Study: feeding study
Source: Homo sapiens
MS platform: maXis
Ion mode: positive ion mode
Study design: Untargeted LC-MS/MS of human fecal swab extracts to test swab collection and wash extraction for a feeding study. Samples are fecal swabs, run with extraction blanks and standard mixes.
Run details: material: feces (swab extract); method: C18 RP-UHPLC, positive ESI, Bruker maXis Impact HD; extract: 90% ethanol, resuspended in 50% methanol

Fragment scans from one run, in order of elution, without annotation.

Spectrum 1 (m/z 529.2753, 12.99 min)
[123.0443, 100.0]
[137.0613, 58.6]
[179.0710, 35.2]
[181.0881, 57.4]
[195.1050, 34.3]
[197.0838, 68.0]
[209.0840, 53.1]
[237.1173, 35.4]
[267.1290, 51.8]
[283.1257, 32.1]

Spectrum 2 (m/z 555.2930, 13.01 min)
[123.0453, 100.0]
[137.0605, 46.2]
[179.0733, 39.0]
[181.0889, 89.4]
[197.0835, 38.9]
[237.1158, 82.2]
[253.1118, 37.9]
[267.1266, 38.0]
[295.1615, 54.1]
[553.3066, 54.1]

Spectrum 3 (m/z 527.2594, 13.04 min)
[123.0440, 100.0]
[137.0605, 27.9]
[181.0900, 43.0]
[197.0831, 34.3]
[209.0847, 58.4]
[223.0991, 33.7]
[237.1160, 35.6]
[251.1302, 26.9]
[267.1274, 47.6]
[525.2888, 35.0]

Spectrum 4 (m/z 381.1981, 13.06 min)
[121.0647, 21.9]
[123.0452, 61.4]
[195.1026, 31.5]
[209.0827, 100.0]
[223.0976, 26.7]
[237.1167, 31.4]
[267.1276, 24.3]
[323.1559, 22.3]
[379.1870, 26.3]
[381.1974, 43.3]

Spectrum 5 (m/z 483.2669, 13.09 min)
[123.0448, 81.6]
[181.0884, 82.7]
[195.1032, 70.4]
[209.0839, 44.7]
[223.1003, 42.7]
[235.1364, 47.4]
[237.1154, 100.0]
[295.1583, 49.3]
[481.2725, 64.9]
[483.2663, 54.2]

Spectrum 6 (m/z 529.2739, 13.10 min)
[123.0450, 100.0]
[137.0599, 39.6]
[181.0880, 75.2]
[197.0839, 53.8]
[209.0831, 60.7]
[255.1248, 36.7]
[267.1269, 36.4]
[283.1219, 38.1]
[527.2938, 33.7]
[529.2756, 41.5]

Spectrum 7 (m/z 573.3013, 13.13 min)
[123.0443, 100.0]
[137.0597, 68.5]
[181.0879, 70.0]
[195.1052, 53.6]
[197.0825, 68.6]
[237.1157, 41.1]
[255.1267, 73.2]
[311.1512, 42.0]
[329.1652, 77.7]
[573.2966, 39.3]

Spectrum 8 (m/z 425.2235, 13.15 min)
[123.0439, 90.9]
[179.0723, 66.0]
[181.0870, 53.0]
[193.0880, 44.8]
[195.1028, 48.2]
[223.0996, 55.8]
[237.1155, 100.0]
[295.1576, 63.6]
[423.2412, 50.4]
[425.2249, 58.0]

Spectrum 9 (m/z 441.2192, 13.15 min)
[123.0436, 100.0]
[137.0604, 52.3]
[181.0876, 52.0]
[209.0829, 57.4]
[223.0978, 43.8]
[237.1156, 80.0]
[251.1312, 46.8]
[267.1265, 50.8]
[295.1560, 45.0]
[439.2394, 47.8]

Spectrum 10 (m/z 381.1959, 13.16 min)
[123.0439, 52.9]
[179.1083, 37.7]
[181.0862, 37.4]
[193.0883, 39.8]
[195.1026, 53.7]
[209.0822, 100.0]
[223.0980, 46.4]
[237.1146, 46.8]
[379.1809, 59.3]
[381.1992, 80.4]

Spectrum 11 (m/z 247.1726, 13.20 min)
[107.0633, 6.5]
[124.0897, 100.0]
[125.0930, 5.6]
[148.0909, 24.9]
[165.1179, 10.4]

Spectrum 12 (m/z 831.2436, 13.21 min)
[133.0894, 9.2]
[166.0951, 12.5]
[226.9580, 12.0]
[798.2256, 11.9]
[798.4719, 13.7]
[828.0909, 15.6]
[828.2922, 18.4]
[828.4916, 22.1]
[828.6924, 18.0]
[831.2422, 100.0]

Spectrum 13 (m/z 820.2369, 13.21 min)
[89.0623, 10.0]
[133.0888, 13.6]
[144.0805, 19.3]
[166.0938, 16.6]
[188.1068, 10.1]
[226.9554, 16.9]
[232.1341, 10.4]
[787.2189, 10.5]
[792.8695, 9.7]
[820.2335, 100.0]

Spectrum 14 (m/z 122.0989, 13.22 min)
[77.0403, 4.9]
[79.0558, 15.8]
[81.0717, 4.9]
[105.0484, 3.8]
[106.0671, 32.1]
[107.0506, 4.1]
[107.0754, 20.2]
[108.0588, 3.0]
[120.0833, 13.3]
[122.0991, 100.0]

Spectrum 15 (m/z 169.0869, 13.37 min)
[72.9376, 11.7]
[79.0548, 10.0]
[81.0682, 5.7]
[84.9603, 100.0]
[108.9973, 5.9]
[109.0649, 6.4]
[112.9892, 5.6]
[113.9656, 8.1]
[123.0822, 18.7]
[124.0846, 5.7]
